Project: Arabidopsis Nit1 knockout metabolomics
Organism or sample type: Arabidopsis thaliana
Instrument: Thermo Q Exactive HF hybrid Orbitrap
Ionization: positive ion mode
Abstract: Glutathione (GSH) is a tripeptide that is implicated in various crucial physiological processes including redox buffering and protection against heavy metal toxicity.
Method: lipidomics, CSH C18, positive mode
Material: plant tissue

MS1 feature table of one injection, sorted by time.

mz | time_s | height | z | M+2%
325.2210 | 317 | 3.3e5 | - | -
953.6179 | 318 | 2.7e6 | 1 | 19
948.6619 | 318 | 2.0e6 | 1 | 15
826.5963 | 318 | 4.7e5 | 1 | -
747.6097 | 318 | 4.1e5 | - | -
569.4342 | 318 | 3.1e5 | - | -
392.7785 | 318 | 2.7e6 | 2 | -
704.5238 | 318 | 1.7e6 | 1 | -
812.6174 | 318 | 9.6e5 | 1 | 13
585.4507 | 318 | 8.0e5 | 1 | -
953.5314 | 318 | 7.8e5 | 1 | 38
814.5603 | 318 | 7.7e5 | - | -
765.6181 | 318 | 7.5e5 | 1 | -
800.6558 | 318 | 6.7e5 | 1 | -
887.4954 | 318 | 5.6e5 | - | -
193.1431 | 318 | 3.2e5 | - | -
905.5801 | 319 | 3.4e6 | 1 | -
580.4944 | 319 | 3.3e6 | 1 | -
887.5678 | 319 | 1.4e6 | 1 | -
903.5647 | 319 | 9.2e5 | - | -
714.5075 | 319 | 7.9e5 | 1 | -
888.5055 | 319 | 7.6e5 | - | -
185.6367 | 319 | 7.2e5 | - | -
690.5086 | 319 | 6.9e5 | 1 | -
746.5780 | 319 | 6.4e5 | 1 | -
575.5047 | 319 | 4.4e5 | - | -
738.5072 | 319 | 4.0e5 | 1 | -
371.2410 | 319 | 3.6e5 | - | -
852.6114 | 319 | 3.5e5 | - | -
601.4254 | 319 | 3.2e5 | - | -
758.5704 | 319 | 3.1e6 | 1 | -
214.1019 | 319 | 1.2e6 | - | -
792.5636 | 319 | 1.1e6 | 1 | 54
185.6313 | 319 | 1.0e6 | - | -
797.5198 | 319 | 8.2e5 | 1 | -
757.5583 | 319 | 7.4e5 | - | -
888.6304 | 319 | 6.4e5 | 1 | -
601.5189 | 319 | 6.2e5 | 1 | -
740.5229 | 319 | 5.2e5 | - | -
185.8821 | 319 | 4.2e5 | - | -
185.8874 | 319 | 3.3e5 | - | -
214.0336 | 319 | 3.0e5 | - | -
611.4652 | 320 | 1.4e6 | 1 | -
583.4156 | 320 | 8.0e5 | 1 | -
605.5156 | 320 | 4.8e5 | - | -
146.0636 | 320 | 3.5e5 | - | -
882.6074 | 320 | 3.1e5 | - | -
786.6011 | 321 | 2.1e6 | 1 | -
236.1679 | 321 | 1.9e6 | - | -
756.5543 | 321 | 1.4e6 | - | -
786.5042 | 321 | 1.1e6 | 1 | -
751.5337 | 321 | 1.1e6 | 1 | -
911.4894 | 321 | 9.4e5 | 1 | 40
769.4889 | 321 | 8.9e5 | 1 | 21
820.5841 | 321 | 5.8e5 | 1 | -
187.0578 | 321 | 5.7e5 | - | -
904.5678 | 321 | 5.3e5 | - | -
551.4259 | 321 | 5.1e5 | 1 | -
436.3425 | 321 | 5.0e5 | - | -
605.5507 | 321 | 4.9e5 | 1 | -
933.5766 | 321 | 3.9e5 | 1 | -
745.5934 | 321 | 3.8e5 | - | -
214.1090 | 321 | 3.1e5 | - | -
867.5424 | 321 | 3.1e5 | 1 | -
445.3680 | 321 | 6.2e5 | 1 | -
478.3898 | 321 | 5.6e5 | 1 | -
209.0810 | 321 | 5.2e5 | - | -
812.5805 | 321 | 5.1e5 | 1 | -
338.3422 | 321 | 3.0e5 | - | -
124.0872 | 321 | 2.9e5 | - | -
406.7941 | 322 | 5.6e5 | 2 | -
301.1413 | 323 | 3.7e6 | 1 | -
413.2668 | 323 | 9.2e5 | 1 | -
484.4519 | 323 | 4.4e5 | 1 | -
551.5047 | 323 | 3.6e5 | 1 | -
512.4836 | 323 | 3.0e5 | - | -
815.5656 | 323 | 2.4e6 | 1 | 13
324.2173 | 323 | 2.0e6 | - | -
567.4205 | 323 | 1.8e6 | 1 | -
805.6117 | 323 | 3.5e5 | 1 | -
740.5480 | 324 | 6.5e5 | 1 | -
194.1214 | 324 | 3.8e5 | - | -
660.5586 | 324 | 3.3e6 | 1 | 12
810.6092 | 324 | 1.9e6 | 1 | -
653.4549 | 324 | 1.6e6 | 1 | -
659.5366 | 324 | 1.2e6 | - | -
156.1133 | 324 | 1.0e6 | - | -
258.0979 | 324 | 6.8e5 | - | -
188.0550 | 324 | 5.8e5 | - | -
795.5131 | 324 | 3.7e5 | - | -
806.5310 | 324 | 3.4e5 | 1 | -
159.3673 | 324 | 2.9e5 | - | -
615.4990 | 325 | 3.3e6 | 1 | -
773.5318 | 325 | 2.1e6 | 1 | 15
522.5977 | 325 | 1.8e6 | 1 | -
158.1284 | 325 | 9.4e5 | - | -
789.6289 | 325 | 7.6e5 | - | -
597.4888 | 325 | 6.2e5 | 1 | -
538.5202 | 325 | 6.1e5 | 1 | -
335.2585 | 325 | 6.1e5 | - | -
